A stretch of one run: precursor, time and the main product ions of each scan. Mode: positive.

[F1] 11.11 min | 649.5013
ProductMz = 321.247; 327.263; 409.255; 531.403; 646.481; 647.351; 647.487; 649.501
I(rel) = 7; 5; 11; 5; 6; 5; 48; 100

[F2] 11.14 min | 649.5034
ProductMz = 261.219; 279.231; 293.207; 295.225; 321.240; 323.252; 327.255; 339.289; 355.281; 409.257; 539.466; 561.449; 647.483; 649.503
I(rel) = 5; 3; 3; 4; 4; 3; 3; 4; 4; 3; 3; 7; 20; 100

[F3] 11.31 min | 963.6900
ProductMz = 335.215; 667.444; 668.456; 669.477; 904.762; 961.180; 961.681; 963.692
I(rel) = 3; 3; 4; 2; 2; 2; 6; 100

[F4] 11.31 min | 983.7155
ProductMz = 671.478; 981.698; 983.717
I(rel) = 5; 4; 100

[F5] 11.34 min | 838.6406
ProductMz = 838.640
I(rel) = 100

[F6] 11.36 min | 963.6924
ProductMz = 279.233; 319.226; 333.200; 335.218; 653.474; 654.481; 667.459; 669.468; 903.749; 961.169; 961.668; 963.689
I(rel) = 2; 1; 3; 2; 2; 2; 4; 4; 2; 3; 2; 100

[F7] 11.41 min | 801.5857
ProductMz = 184.072; 319.226; 505.354; 506.352; 545.352; 613.482; 614.491; 615.488; 801.586
I(rel) = 3; 4; 5; 3; 7; 7; 3; 3; 100

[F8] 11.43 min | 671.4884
ProductMz = 311.293; 365.228; 387.214; 388.221; 669.459; 671.486
I(rel) = 2; 3; 7; 2; 2; 100

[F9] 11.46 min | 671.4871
ProductMz = 283.259; 311.293; 365.232; 387.215; 388.214; 671.487
I(rel) = 2; 3; 3; 11; 3; 100

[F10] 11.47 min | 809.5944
ProductMz = 119.086; 146.982; 195.100; 319.224; 320.231; 491.371; 507.371; 513.353; 529.348; 530.359; 615.500; 637.478; 638.486; 807.578; 809.590
I(rel) = 1; 2; 2; 5; 1; 2; 1; 4; 7; 2; 1; 5; 3; 4; 100

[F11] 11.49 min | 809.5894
ProductMz = 319.226; 491.371; 513.350; 529.350; 530.355; 637.483; 638.482; 639.491; 640.504; 671.483; 809.593
I(rel) = 8; 3; 4; 5; 5; 10; 5; 10; 7; 3; 100

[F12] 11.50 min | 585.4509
ProductMz = 327.228; 529.381; 583.471; 585.449
I(rel) = 3; 6; 2; 100

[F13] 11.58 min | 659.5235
ProductMz = 657.512; 659.520
I(rel) = 6; 100

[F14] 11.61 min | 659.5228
ProductMz = 355.287; 494.430; 495.276; 551.330; 657.538; 659.522
I(rel) = 2; 2; 3; 2; 2; 100

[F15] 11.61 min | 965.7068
ProductMz = 335.221; 336.226; 349.198; 653.481; 654.474; 669.470; 670.475; 963.690; 965.706
I(rel) = 5; 1; 1; 1; 1; 6; 3; 8; 100

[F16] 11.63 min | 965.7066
ProductMz = 335.221; 669.464; 670.471; 903.747; 963.697; 965.705
I(rel) = 6; 4; 3; 3; 6; 100

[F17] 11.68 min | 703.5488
ProductMz = 293.209; 295.224; 383.317; 409.335; 410.332; 419.278; 421.296; 613.479; 615.489; 701.534; 703.547
I(rel) = 12; 5; 3; 10; 3; 8; 3; 5; 5; 71; 100

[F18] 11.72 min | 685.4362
ProductMz = 683.443; 685.438
I(rel) = 1; 100

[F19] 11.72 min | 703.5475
ProductMz = 295.222; 319.224; 383.316; 421.297; 701.427; 701.534; 703.549
I(rel) = 5; 6; 5; 6; 5; 50; 100

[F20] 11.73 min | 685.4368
ProductMz = 685.437
I(rel) = 100

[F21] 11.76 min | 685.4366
ProductMz = 685.437
I(rel) = 100

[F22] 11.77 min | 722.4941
ProductMz = 439.204; 495.267; 496.271; 551.329; 552.333; 607.392; 608.396; 663.455; 664.457; 685.437; 686.440
I(rel) = 3; 15; 5; 20; 8; 19; 8; 15; 7; 100; 25

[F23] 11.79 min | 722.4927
ProductMz = 495.266; 496.270; 551.329; 552.332; 607.392; 608.395; 663.455; 664.458; 685.437; 686.440
I(rel) = 15; 5; 19; 7; 19; 8; 13; 7; 100; 25

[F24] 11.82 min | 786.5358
ProductMz = 123.092; 124.087; 125.082; 126.084; 127.086; 184.072; 495.266; 551.332; 552.336; 607.392; 608.392; 663.451; 664.456
I(rel) = 10; 100; 33; 5; 4; 6; 7; 13; 4; 12; 3; 9; 4

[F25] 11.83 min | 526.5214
ProductMz = 88.076; 270.281; 271.279; 283.263; 284.266; 288.291; 523.600; 524.608; 526.521
I(rel) = 9; 56; 18; 100; 25; 10; 36; 9; 88

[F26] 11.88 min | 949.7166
ProductMz = 333.209; 599.508; 601.524; 653.472; 654.485; 945.686; 946.694; 947.698; 949.716
I(rel) = 3; 4; 7; 9; 5; 7; 10; 18; 100

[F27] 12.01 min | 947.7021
ProductMz = 319.220; 601.523; 651.459; 652.464; 653.467; 947.697
I(rel) = 2; 2; 5; 3; 3; 100

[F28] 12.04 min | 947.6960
ProductMz = 319.225; 337.169; 651.465; 652.460; 653.476; 654.480; 947.696
I(rel) = 2; 2; 6; 2; 7; 2; 100

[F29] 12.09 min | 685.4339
ProductMz = 615.495; 616.500; 617.504; 685.438
I(rel) = 50; 20; 5; 100

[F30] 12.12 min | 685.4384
ProductMz = 343.228; 615.495; 616.505; 682.571; 683.568; 685.437
I(rel) = 4; 15; 5; 3; 2; 100

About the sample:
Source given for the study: food metagenome
Mass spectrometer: maXis
Material: cicerchia
Food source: plant
Method: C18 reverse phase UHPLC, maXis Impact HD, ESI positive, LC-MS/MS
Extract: ethanol-water (19:1)
Dataset: GFOP - Food - Italy - Italy plate1
